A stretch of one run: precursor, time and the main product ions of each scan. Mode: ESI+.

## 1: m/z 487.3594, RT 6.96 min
(487.356 999)
(485.355 57)
(484.347 46)
(468.333 29)
(440.317 71)
(406.222 49)
(399.191 29)
(398.260 87)
(397.299 54)
(393.887 35)
(390.264 68)
(375.160 74)
(365.088 68)
(361.147 76)
(351.301 77)
(339.285 82)
(314.212 47)
(307.168 80)
(305.248 82)
(280.152 106)
(278.935 64)
(271.231 102)
(269.098 90)
(251.131 66)
(236.127 63)
(230.155 52)
(225.124 54)
(215.022 52)
(190.059 69)
(181.046 64)
(166.130 98)
(159.112 75)
(147.114 44)

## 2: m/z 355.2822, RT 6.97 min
(355.281 999)
(353.234 72)
(338.280 61)
(338.124 150)
(313.209 119)
(312.181 123)
(309.896 51)
(299.200 55)
(295.289 143)
(289.106 149)
(249.264 113)
(246.234 90)
(203.032 126)
(175.147 153)
(167.126 107)
(147.083 152)
(136.084 133)
(131.087 98)
(109.099 98)
(107.083 142)
(101.057 110)
(99.063 117)

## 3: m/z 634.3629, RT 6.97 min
(634.369 877)
(632.461 94)
(583.376 110)
(578.368 174)
(575.326 170)
(574.338 999)
(559.245 99)
(542.173 103)
(535.314 109)
(515.341 97)
(514.310 283)
(491.320 126)
(462.218 163)
(417.304 158)
(389.304 97)
(380.225 105)
(372.934 90)
(338.200 91)
(320.205 107)
(317.245 121)
(302.134 138)
(289.184 122)
(278.159 110)
(261.171 177)
(260.164 99)
(257.230 218)
(235.067 91)
(220.018 99)
(214.143 90)
(203.115 157)
(199.095 107)
(191.145 109)
(177.123 97)
(137.133 139)
(136.083 119)
(95.083 131)

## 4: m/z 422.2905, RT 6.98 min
(404.028 93)
(381.230 53)
(362.272 94)
(355.156 130)
(353.257 76)
(339.220 119)
(331.215 59)
(329.190 93)
(312.133 54)
(310.156 102)
(273.167 84)
(252.291 49)
(251.146 68)
(250.146 999)
(247.159 116)
(229.101 152)
(209.143 96)
(209.119 114)
(208.131 281)
(207.115 308)
(190.131 91)
(164.087 110)
(163.086 193)
(154.051 161)
(147.121 173)
(139.127 114)
(138.130 101)
(128.045 156)
(121.102 79)

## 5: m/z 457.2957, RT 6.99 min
(454.337 317)
(441.304 482)
(439.280 322)
(437.329 472)
(423.306 326)
(419.201 283)
(402.262 380)
(347.193 395)
(344.976 287)
(341.250 273)
(335.177 399)
(323.238 283)
(266.179 346)
(254.136 326)
(247.156 370)
(235.166 380)
(230.198 536)
(228.108 326)
(226.144 999)
(219.217 273)
(209.143 278)
(209.116 955)
(208.137 443)
(191.132 439)
(181.121 292)
(171.108 322)
(163.109 838)
(162.132 721)
(161.130 380)
(161.095 434)
(157.088 453)
(151.106 322)
(147.116 965)
(133.091 297)
(119.090 287)
(118.992 472)

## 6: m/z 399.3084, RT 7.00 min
(399.304 999)
(397.290 34)
(397.241 206)
(395.960 75)
(377.970 38)
(364.290 55)
(353.219 40)
(350.957 73)
(350.156 46)
(343.196 63)
(334.931 52)
(329.007 68)
(316.982 67)
(291.946 69)
(287.114 114)
(285.111 51)
(281.239 90)
(279.147 53)
(269.974 53)
(269.932 88)
(247.937 81)
(243.944 67)
(225.161 53)
(215.170 68)
(197.135 42)
(195.110 80)
(185.098 49)
(171.127 66)
(161.968 60)
(161.139 63)
(116.919 97)
(115.957 117)

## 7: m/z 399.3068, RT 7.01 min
(399.305 999)
(397.238 117)
(373.967 68)
(372.950 99)
(369.189 64)
(329.963 122)
(308.165 100)
(305.105 78)
(298.965 101)
(286.111 76)
(271.940 121)
(267.937 53)
(254.923 53)
(247.938 79)
(230.989 158)
(217.004 78)
(207.067 70)
(187.148 92)
(186.967 86)
(184.072 129)
(181.022 97)
(165.092 86)
(133.914 60)
(130.045 102)
(117.961 95)

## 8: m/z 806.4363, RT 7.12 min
(806.429 999)
(746.435 122)
(746.346 106)
(714.299 100)
(691.356 90)
(686.374 104)
(634.279 149)
(629.389 79)
(574.260 143)
(553.310 80)
(508.692 81)
(458.281 84)
(457.296 125)
(431.209 88)
(407.109 80)
(396.218 105)
(372.210 88)
(354.204 82)
(335.186 93)
(312.191 251)
(285.190 92)
(284.196 112)
(269.177 87)
(268.201 105)
(266.181 116)
(244.143 81)
(243.138 81)
(227.176 98)
(224.130 116)
(207.106 81)
(205.129 94)
(203.113 114)
(184.109 101)
(184.075 145)
(150.063 89)
(105.070 86)

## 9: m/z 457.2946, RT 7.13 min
(457.297 999)
(439.345 93)
(412.356 54)
(411.366 72)
(276.142 50)
(275.280 54)
(267.178 69)
(243.181 85)
(225.160 64)
(219.177 100)
(203.178 93)
(201.085 59)
(191.175 68)
(189.162 79)
(187.152 92)
(176.157 52)
(174.102 55)
(173.129 50)
(163.142 74)
(150.139 64)
(149.128 138)
(148.119 54)
(147.115 130)
(137.098 66)
(137.057 74)
(136.120 68)
(135.113 50)
(135.047 70)
(133.099 89)
(121.096 73)
(111.115 70)
(109.065 68)
(107.083 57)
(105.070 51)
(99.984 61)
(95.084 51)

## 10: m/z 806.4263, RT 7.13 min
(806.424 999)
(803.582 146)
(748.439 113)
(747.402 294)
(746.379 210)
(691.367 114)
(687.329 114)
(647.485 117)
(478.363 166)
(475.341 106)
(469.296 113)
(465.088 106)
(450.229 128)
(439.690 135)
(432.232 123)
(403.147 112)
(372.217 126)
(367.216 149)
(352.276 114)
(338.208 135)
(330.202 116)
(312.187 219)
(310.197 107)
(273.148 126)
(230.158 129)
(217.088 149)
(206.116 126)
(197.079 233)
(193.029 147)
(184.072 244)
(184.058 195)
(155.109 129)
(145.065 110)
(144.087 125)
(135.121 165)
(134.070 137)

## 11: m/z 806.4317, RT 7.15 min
(806.428 999)
(749.438 198)
(746.407 580)
(695.966 138)
(610.608 203)
(589.335 112)
(516.346 117)
(492.260 167)
(472.348 117)
(465.157 138)
(453.282 162)
(433.245 149)
(433.199 143)
(372.218 135)
(363.207 238)
(362.964 151)
(312.196 443)
(299.131 183)
(294.216 120)
(290.257 120)
(289.182 143)
(287.241 130)
(284.201 164)
(279.096 135)
(276.267 140)
(276.162 135)
(266.189 148)
(226.110 120)
(219.125 169)
(207.143 117)
(193.085 182)
(184.072 313)
(183.109 164)
(180.139 128)
(179.131 118)
(154.134 131)

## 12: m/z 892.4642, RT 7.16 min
(875.595 586)
(837.415 616)
(833.539 751)
(833.476 916)
(832.456 893)
(773.446 999)
(765.852 849)
(595.382 796)
(592.357 526)
(537.289 511)
(519.293 541)
(469.304 676)
(437.314 496)
(428.701 555)
(411.249 526)
(399.232 766)
(398.219 781)
(390.291 511)
(389.220 555)
(368.269 503)
(338.213 864)
(333.200 571)
(297.229 593)
(292.198 608)
(256.106 555)
(240.167 616)
(207.107 788)
(203.176 616)
(197.130 548)
(169.104 729)
(164.084 571)
(162.097 676)
(161.132 706)
(135.115 758)
(129.094 676)
(111.081 841)

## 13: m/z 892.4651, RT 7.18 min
(890.556 387)
(890.430 352)
(866.172 401)
(837.415 467)
(833.441 458)
(832.425 806)
(803.379 414)
(789.338 370)
(775.570 357)
(773.418 436)
(770.447 326)
(720.310 387)
(671.574 326)
(607.283 440)
(562.291 387)
(511.304 422)
(480.272 357)
(468.219 339)
(458.243 806)
(443.274 418)
(439.359 330)
(398.223 563)
(371.211 343)
(355.064 374)
(338.212 823)
(310.224 999)
(297.175 387)
(293.211 436)
(274.185 401)
(270.139 330)
(268.141 361)
(242.123 427)
(241.181 334)
(217.112 387)
(163.053 511)
(111.081 357)

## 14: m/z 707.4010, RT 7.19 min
(707.395 999)
(705.494 42)
(705.429 25)
(696.469 39)
(676.460 18)
(643.515 19)
(612.463 33)
(564.490 46)
(537.466 32)
(532.326 24)
(531.332 21)
(525.340 18)
(519.272 24)
(509.279 27)
(501.959 22)
(485.176 18)
(467.113 21)
(460.311 20)
(451.252 21)
(361.296 28)
(346.108 18)
(279.051 23)
(278.939 24)
(278.242 46)
(278.221 26)
(278.171 23)
(266.134 19)
(261.135 18)
(217.125 30)
(192.183 22)
(189.160 27)
(186.117 27)
(173.098 20)
(170.079 22)
(161.128 26)
(140.065 31)

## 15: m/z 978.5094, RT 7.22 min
(978.501 999)
(919.527 106)
(918.484 148)
(763.396 72)
(706.912 86)
(611.266 76)
(605.332 111)
(557.932 88)
(555.264 107)
(547.320 114)
(545.280 75)
(543.275 85)
(515.368 80)
(505.281 71)
(501.338 98)
(501.308 81)
(456.287 81)
(444.106 91)
(435.267 97)
(424.266 104)
(397.234 72)
(395.299 83)
(378.332 98)
(361.314 87)
(331.211 75)
(329.088 91)
(323.199 111)
(315.160 73)
(269.128 91)
(250.136 77)
(221.041 84)
(173.091 106)
(167.097 79)
(163.144 132)
(139.113 105)
(133.100 117)

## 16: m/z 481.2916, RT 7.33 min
(481.288 999)
(479.546 12)
(479.346 57)
(465.353 9)
(463.279 10)
(462.286 19)
(437.344 15)
(423.274 12)
(423.176 23)
(419.352 8)
(414.222 8)
(373.448 7)
(373.258 15)
(372.714 9)
(367.127 15)
(357.235 20)
(356.351 6)
(356.222 135)
(355.343 29)
(355.222 409)
(355.145 14)
(351.245 17)
(339.205 17)
(287.210 16)
(245.771 7)
(241.201 20)
(233.217 14)
(223.064 13)
(208.130 19)
(183.953 5)
(181.222 6)
(162.063 18)
(147.180 14)
(140.067 16)
(129.115 11)
(129.084 15)

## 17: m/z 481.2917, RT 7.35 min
(479.330 322)
(478.438 55)
(478.353 45)
(465.799 41)
(448.294 70)
(445.298 63)
(442.320 42)
(440.145 58)
(421.214 61)
(419.283 68)
(396.239 60)
(356.258 117)
(356.216 237)
(355.287 89)
(355.220 999)
(353.356 49)
(348.276 31)
(250.147 204)
(248.166 88)
(239.152 59)
(210.153 50)
(191.181 88)
(182.112 72)
(180.110 44)
(179.012 68)
(153.053 82)
(149.060 88)
(136.929 36)

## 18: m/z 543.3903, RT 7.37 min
(541.284 77)
(525.056 97)
(505.299 109)
(504.335 85)
(486.294 87)
(485.347 81)
(396.313 76)
(357.308 82)
(333.136 76)
(329.170 85)
(289.201 230)
(289.151 107)
(263.193 100)
(262.197 239)
(261.251 83)
(261.197 687)
(259.256 97)
(256.207 115)
(256.178 101)
(255.200 240)
(228.214 77)
(227.212 999)
(224.126 157)
(216.177 97)
(216.127 85)
(209.155 82)
(184.127 77)
(170.082 93)
(165.087 99)
(161.129 98)
(125.100 122)
(121.089 86)
(120.070 289)
(120.000 98)
(115.135 88)
(114.129 611)

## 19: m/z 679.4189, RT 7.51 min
(679.417 999)
(677.443 23)
(677.398 35)
(661.533 22)
(644.373 27)
(636.983 28)
(589.402 22)
(516.375 23)
(505.244 20)
(503.315 20)
(493.317 20)
(488.211 24)
(481.324 26)
(469.287 21)
(417.176 22)
(387.218 29)
(380.222 21)
(375.191 21)
(363.300 24)
(357.130 29)
(347.083 40)
(345.161 27)
(344.320 25)
(343.120 30)
(313.216 26)
(313.177 29)
(292.157 24)
(276.266 28)
(274.117 24)
(245.150 24)
(223.131 23)
(205.124 28)
(193.120 20)
(184.074 79)
(163.106 20)
(145.103 32)

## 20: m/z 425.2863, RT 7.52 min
(425.284 999)
(423.370 79)
(423.276 130)
(381.316 69)
(375.271 79)
(333.131 79)
(329.262 93)
(329.126 76)
(313.154 77)
(310.129 65)
(301.278 85)
(298.205 109)
(272.241 112)
(271.238 76)
(258.228 61)
(247.200 69)
(243.131 94)
(217.192 91)
(211.127 90)
(204.177 83)
(199.149 85)
(193.092 71)
(185.100 68)
(178.993 126)
(177.159 130)
(175.149 84)
(165.097 119)
(163.162 63)
(157.085 109)
(155.066 108)
(147.118 107)
(137.053 116)
(123.101 82)
(123.087 81)
(121.099 83)
(109.067 77)

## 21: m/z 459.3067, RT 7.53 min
(459.309 999)
(457.374 32)
(438.353 76)
(421.339 47)
(414.360 33)
(395.336 37)
(344.178 27)
(330.255 38)
(318.985 28)
(315.231 34)
(299.195 27)
(285.253 32)
(277.191 28)
(238.169 29)
(229.198 29)
(225.157 28)
(219.175 40)
(215.144 32)
(209.128 37)
(205.201 30)
(204.185 36)
(202.169 30)
(181.116 26)
(175.152 47)
(173.096 29)
(164.138 34)
(164.078 28)
(157.102 32)
(156.130 31)
(137.125 28)
(135.117 43)
(133.102 68)
(123.117 31)
(119.083 34)
(109.101 28)
(95.081 36)

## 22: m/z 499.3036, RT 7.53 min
(499.302 999)
(497.306 18)
(459.389 24)
(442.786 19)
(440.351 18)
(412.404 25)
(397.261 16)
(334.093 18)
(333.200 17)
(327.235 32)
(326.229 27)
(325.232 45)
(311.250 17)
(275.238 28)
(274.220 23)
(270.093 23)
(260.119 27)
(236.121 28)
(230.162 22)
(219.139 24)
(217.954 31)
(213.174 30)
(208.140 20)
(204.187 23)
(203.185 28)
(190.171 34)
(182.124 22)
(181.123 40)
(176.169 33)
(167.109 31)
(165.090 213)
(138.061 33)
(135.111 20)
(123.086 20)
(122.105 25)
(121.099 23)

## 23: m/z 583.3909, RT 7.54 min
(583.392 999)
(580.416 66)
(565.485 89)
(564.522 107)
(563.227 92)
(558.031 125)
(557.990 82)
(553.376 74)
(553.214 63)
(547.473 78)
(538.334 67)
(536.078 71)
(525.496 62)
(524.355 77)
(518.468 77)
(518.344 55)
(509.258 58)
(503.319 49)
(492.220 86)
(489.264 68)
(480.852 59)
(467.386 53)
(465.325 65)
(447.283 76)
(314.939 49)
(303.208 78)
(299.178 49)
(256.994 77)
(234.151 77)
(231.100 65)
(220.115 64)
(173.120 77)
(173.077 73)
(121.099 60)
(117.087 63)
(115.980 81)

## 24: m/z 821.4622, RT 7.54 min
(821.470 999)
(818.543 73)
(806.445 72)
(788.435 56)
(757.561 48)
(656.383 55)
(623.438 64)
(621.379 57)
(609.220 51)
(591.896 80)
(585.606 58)
(576.371 80)
(575.389 67)
(539.260 55)
(502.289 55)
(451.306 57)
(447.672 64)
(394.238 55)
(379.164 51)
(371.258 75)
(368.992 49)
(365.326 51)
(351.228 52)
(325.205 75)
(313.277 56)
(291.197 82)
(287.175 75)
(272.926 55)
(267.104 70)
(265.180 61)
(229.151 59)
(215.097 64)
(189.158 69)
(184.070 60)
(127.044 98)
(109.064 70)

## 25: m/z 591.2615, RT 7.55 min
(591.253 999)
(562.232 17)
(533.254 41)
(532.256 64)
(532.231 52)
(531.484 16)
(531.349 20)
(531.250 120)
(530.347 76)
(528.323 18)
(517.246 29)
(515.239 18)
(503.207 17)
(489.251 23)
(488.257 26)
(487.261 33)
(487.238 42)
(486.235 24)
(474.287 27)
(474.234 26)
(461.235 16)
(418.209 20)
(411.376 31)
(325.130 15)
(257.136 17)
(235.155 22)
(234.155 31)
(223.089 38)
(217.163 16)
(207.150 20)
(165.085 19)
(133.066 19)
(107.083 18)
(104.111 15)
(102.100 19)
(98.916 16)

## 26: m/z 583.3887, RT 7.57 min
(583.395 999)
(581.557 76)
(581.426 122)
(569.270 69)
(558.004 326)
(527.281 70)
(521.384 89)
(503.033 96)
(495.301 57)
(487.279 125)
(478.280 80)
(428.324 86)
(423.259 92)
(416.231 89)
(389.258 106)
(377.360 105)
(363.207 91)
(336.197 102)
(328.290 103)
(285.159 92)
(280.156 259)
(278.146 78)
(276.132 119)
(269.048 128)
(262.145 88)
(253.177 194)
(245.227 70)
(235.152 93)
(234.145 335)
(207.138 85)
(205.133 137)
(205.093 170)
(184.077 150)
(175.072 85)
(135.051 155)
(111.074 83)

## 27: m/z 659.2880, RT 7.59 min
(659.287 999)
(641.445 97)
(639.304 116)
(635.379 110)
(599.388 117)
(596.428 119)
(570.419 101)
(552.136 110)
(539.227 91)
(520.345 190)
(415.192 123)
(391.166 97)
(379.253 123)
(334.214 119)
(325.287 181)
(325.178 99)
(323.178 125)
(320.054 119)
(299.145 158)
(278.145 155)
(267.123 445)
(261.223 185)
(245.166 112)
(237.153 129)
(218.165 158)
(217.151 142)
(217.129 164)
(208.139 203)
(203.038 129)
(174.110 132)
(174.074 110)
(173.093 216)
(172.076 138)
(166.128 140)
(163.123 144)
(160.106 145)

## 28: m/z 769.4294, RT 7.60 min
(767.500 72)
(767.442 243)
(708.424 100)
(707.450 78)
(638.310 71)
(622.065 75)
(585.364 77)
(504.344 74)
(487.216 81)
(477.122 88)
(449.328 81)
(430.182 76)
(424.301 100)
(414.248 80)
(401.266 85)
(357.167 80)
(327.156 102)
(325.202 84)
(305.155 96)
(283.202 88)
(277.079 72)
(249.105 96)
(245.216 71)
(241.191 70)
(231.155 100)
(192.983 74)
(179.062 118)
(177.054 999)
(168.067 91)
(163.011 82)
(161.092 78)
(151.080 84)
(145.026 161)
(137.054 77)
(132.108 91)
(103.051 117)

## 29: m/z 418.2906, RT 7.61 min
(418.288 999)
(416.393 73)
(416.276 82)
(399.085 90)
(382.227 62)
(357.348 74)
(342.171 66)
(319.302 76)
(307.161 128)
(306.167 267)
(306.105 37)
(304.153 70)
(271.160 86)
(229.164 44)
(211.095 50)
(188.104 85)
(185.132 132)
(183.060 126)
(177.130 93)
(175.140 60)
(169.084 105)
(167.039 89)
(163.017 85)
(145.111 99)
(141.102 68)
(127.072 78)
(105.070 96)

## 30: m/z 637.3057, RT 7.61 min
(635.289 240)
(634.922 145)
(634.391 143)
(621.439 151)
(607.255 250)
(582.256 175)
(581.251 999)
(579.250 174)
(579.155 145)
(566.332 149)
(561.255 215)
(552.318 246)
(552.273 522)
(551.262 433)
(547.225 269)
(525.167 200)
(519.305 149)
(501.232 143)
(493.280 164)
(488.305 149)
(479.251 149)
(464.902 206)
(437.205 143)
(393.088 486)
(353.312 183)
(337.025 273)
(292.099 231)
(279.185 156)
(249.269 174)
(214.112 164)
(189.171 179)
(186.073 141)
(174.137 229)
(161.095 162)
(157.104 191)
(147.117 339)

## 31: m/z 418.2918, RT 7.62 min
(418.289 999)
(414.292 42)
(371.276 87)
(366.330 72)
(322.156 113)
(307.166 121)
(248.147 145)
(219.972 138)
(215.118 123)
(209.117 113)
(141.063 228)
(107.099 118)

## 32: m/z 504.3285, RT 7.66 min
(504.325 999)
(447.334 31)
(446.302 33)
(445.305 144)
(444.418 34)
(444.306 423)
(393.208 69)
(392.202 164)
(388.244 89)
(333.195 30)
(332.184 163)
(331.193 30)
(330.176 32)
(318.135 34)
(305.172 123)
(254.135 89)
(252.128 29)
(249.101 78)
(237.129 98)
(236.129 322)
(234.107 60)
(232.130 45)
(219.121 56)
(218.120 50)
(216.096 94)
(209.143 41)
(208.128 74)
(206.122 62)
(190.122 123)
(180.094 42)
(178.122 29)
(163.118 65)
(162.132 45)
(145.106 43)
(135.119 31)
(131.058 35)

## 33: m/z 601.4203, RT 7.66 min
(563.376 999)
(558.010 358)
(557.963 390)
(545.354 436)
(543.375 806)
(506.346 370)
(505.327 847)
(449.299 382)
(447.291 329)
(429.290 448)
(410.263 477)
(391.969 300)
(390.247 308)
(389.239 477)
(387.247 481)
(371.235 440)
(334.139 407)
(331.225 715)
(313.198 613)
(286.110 370)
(280.217 481)
(261.216 341)
(259.049 345)
(257.110 300)
(254.870 374)
(240.097 333)
(237.073 403)
(233.176 592)
(223.150 350)
(215.163 374)
(199.142 321)
(196.093 304)
(175.131 444)
(165.088 304)
(157.121 337)
(118.092 506)

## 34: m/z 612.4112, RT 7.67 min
(610.448 250)
(610.357 589)
(609.257 470)
(592.492 254)
(591.244 265)
(573.102 291)
(558.043 265)
(552.245 261)
(551.267 291)
(539.239 999)
(512.396 250)
(511.346 365)
(502.408 272)
(470.355 537)
(461.337 265)
(447.299 347)
(442.294 265)
(429.285 447)
(412.358 257)
(404.974 310)
(389.249 257)
(384.897 257)
(358.068 269)
(336.190 269)
(315.207 321)
(300.216 354)
(297.180 276)
(246.097 250)
(236.131 280)
(220.086 436)
(191.108 280)
(175.160 280)
(160.084 350)
(138.139 339)
(119.102 388)
(117.097 451)

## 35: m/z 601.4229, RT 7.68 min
(601.415 359)
(564.391 411)
(563.392 733)
(563.363 842)
(547.357 681)
(543.371 500)
(521.417 399)
(515.347 310)
(491.260 495)
(448.317 391)
(447.289 999)
(445.292 330)
(423.297 338)
(409.278 298)
(390.232 350)
(389.255 616)
(365.203 310)
(361.249 322)
(361.204 350)
(331.219 741)
(325.213 395)
(313.206 346)
(307.179 338)
(273.206 370)
(255.156 681)
(240.106 334)
(237.074 359)
(229.138 391)
(223.144 407)
(222.081 354)
(179.035 370)
(175.140 298)
(151.074 395)
(133.104 403)
(115.077 391)
(99.074 318)

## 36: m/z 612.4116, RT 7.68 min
(612.416 999)
(604.131 48)
(555.386 42)
(550.406 43)
(543.406 48)
(540.420 46)
(507.336 46)
(506.315 46)
(505.340 46)
(505.280 43)
(503.308 59)
(452.329 51)
(440.302 42)
(420.122 66)
(389.248 54)
(388.143 44)
(365.217 48)
(359.228 62)
(356.882 67)
(331.211 40)
(321.097 45)
(312.183 47)
(303.847 46)
(296.137 43)
(291.208 52)
(283.255 44)
(280.231 46)
(280.196 49)
(255.158 40)
(220.141 57)
(198.102 76)
(184.066 129)
(176.151 55)
(175.138 58)
(153.069 44)
(151.146 66)

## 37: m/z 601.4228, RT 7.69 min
(582.438 429)
(564.384 289)
(563.377 498)
(561.355 351)
(544.379 228)
(543.444 284)
(543.372 260)
(540.380 230)
(522.394 244)
(521.386 257)
(505.339 589)
(447.291 702)
(409.224 233)
(389.251 999)
(387.242 370)
(361.217 257)
(331.210 327)
(325.208 375)
(313.197 281)
(309.258 305)
(307.199 303)
(297.124 292)
(291.224 375)
(251.191 330)
(239.087 268)
(237.076 236)
(233.183 396)
(215.143 330)
(199.023 228)
(175.134 691)
(157.123 380)
(140.910 249)
(123.079 276)
(118.096 262)
(117.094 380)
(115.074 236)

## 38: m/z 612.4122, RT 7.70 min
(612.411 999)
(610.359 40)
(610.258 22)
(596.413 30)
(595.370 20)
(559.236 28)
(539.249 29)
(506.357 21)
(445.223 21)
(421.337 22)
(403.292 29)
(397.349 23)
(390.247 35)
(335.249 22)
(332.227 30)
(312.900 20)
(310.200 19)
(291.202 27)
(285.099 19)
(278.234 29)
(277.147 26)
(276.174 21)
(273.166 23)
(266.022 21)
(252.104 27)
(243.080 33)
(237.173 39)
(234.972 22)
(218.197 28)
(215.137 25)
(203.097 22)
(171.118 21)
(123.086 27)
(117.090 21)
(109.101 25)
(95.045 24)

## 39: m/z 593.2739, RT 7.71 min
(593.273 999)
(591.341 334)
(591.292 31)
(590.365 129)
(573.462 38)
(565.286 69)
(562.225 34)
(534.255 165)
(533.254 217)
(531.335 75)
(530.337 51)
(505.214 40)
(480.336 34)
(479.202 37)
(471.327 30)
(467.781 37)
(457.275 33)
(395.354 35)
(393.344 38)
(354.214 37)
(314.209 31)
(302.132 35)
(262.144 64)
(242.068 31)
(234.150 41)
(217.143 45)
(217.122 44)
(216.101 36)
(205.084 30)
(202.127 40)
(179.139 35)
(175.131 33)
(175.069 41)
(117.088 55)
(102.097 38)
(101.129 36)

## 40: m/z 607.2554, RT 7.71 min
(605.458 266)
(605.402 406)
(604.395 999)
(603.396 525)
(578.212 229)
(548.259 547)
(548.219 232)
(547.227 538)
(536.275 257)
(522.406 333)
(521.401 226)
(509.428 232)
(505.337 489)
(492.297 229)
(489.223 263)
(486.237 235)
(477.247 281)
(475.207 394)
(475.172 272)
(436.268 373)
(433.238 260)
(411.201 303)
(399.245 251)
(350.261 284)
(348.242 235)
(321.228 263)
(309.210 238)
(308.963 235)
(306.165 238)
(284.134 284)
(277.249 342)
(251.098 544)
(240.084 254)
(230.142 257)
(225.175 272)
(153.125 293)

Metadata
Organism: Trachymyrmex septentrionalis fungus garden (with Leucoagaricus fungus)
Mass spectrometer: maXis
Setting: Florida (colony collection site)
Health: healthy
Extract: dichloromethane-methanol 2:1
Material: fungus garden
Latitude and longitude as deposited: 30.46 N, 84.38 W
Method: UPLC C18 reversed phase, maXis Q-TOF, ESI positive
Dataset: Fungus-growing T. septentrionalis Gardens Extracts LC-MS/MS
Accession: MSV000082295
